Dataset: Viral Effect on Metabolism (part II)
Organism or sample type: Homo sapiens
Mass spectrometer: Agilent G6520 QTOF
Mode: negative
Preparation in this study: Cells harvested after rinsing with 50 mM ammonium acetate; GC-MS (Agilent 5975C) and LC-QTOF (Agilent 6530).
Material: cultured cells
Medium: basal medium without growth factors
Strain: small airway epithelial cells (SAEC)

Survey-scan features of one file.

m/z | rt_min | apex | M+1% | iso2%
196.926 | 21.89 | 2.0e3 | - | -
210.971 | 21.90 | 1.8e3 | - | -
475.300 | 21.94 | 2.0e3 | - | -
196.906 | 21.95 | 2.3e3 | - | -
204.915 | 21.99 | 2.0e3 | - | -
180.993 | 22.00 | 2.0e3 | - | -
264.953 | 22.02 | 3.6e3 | - | -
267.144 | 22.02 | 1.8e3 | - | -
260.921 | 22.04 | 2.2e3 | - | -
286.923 | 22.05 | 2.3e3 | - | -
365.233 | 22.07 | 2.0e3 | - | -
225.077 | 22.09 | 2.0e3 | - | -
263.043 | 22.10 | 2.1e3 | - | -
176.982 | 22.22 | 3.8e3 | - | -
271.082 | 22.25 | 3.4e3 | - | -
241.219 | 22.25 | 2.0e3 | - | -
249.037 | 22.29 | 3.1e3 | - | -
196.936 | 22.29 | 2.5e3 | - | -
286.101 | 22.30 | 2.1e3 | - | -
325.032 | 22.30 | 1.9e3 | - | -
188.978 | 22.30 | 1.9e3 | - | -
210.970 | 22.34 | 1.8e3 | - | -
499.274 | 22.35 | 1.8e3 | - | -
463.293 | 22.37 | 1.9e3 | - | -
198.958 | 22.40 | 3.3e3 | - | -
138.985 | 22.42 | 1.9e3 | - | -
365.231 | 22.44 | 1.7e3 | - | -
261.059 | 22.47 | 1.8e3 | - | -
371.000 | 22.50 | 2.2e3 | - | -
249.034 | 22.52 | 3.2e3 | - | -
188.980 | 22.52 | 1.9e3 | - | -
352.861 | 22.54 | 2.2e3 | - | -
188.976 | 22.54 | 1.8e3 | - | -
269.045 | 22.57 | 1.8e3 | - | -
255.025 | 22.60 | 3.1e3 | - | -
339.031 | 22.60 | 2.0e3 | - | -
307.017 | 22.67 | 1.7e3 | - | -
138.988 | 22.70 | 1.9e3 | - | -
439.115 | 22.72 | 2.0e3 | - | -
196.936 | 22.74 | 2.6e3 | - | -
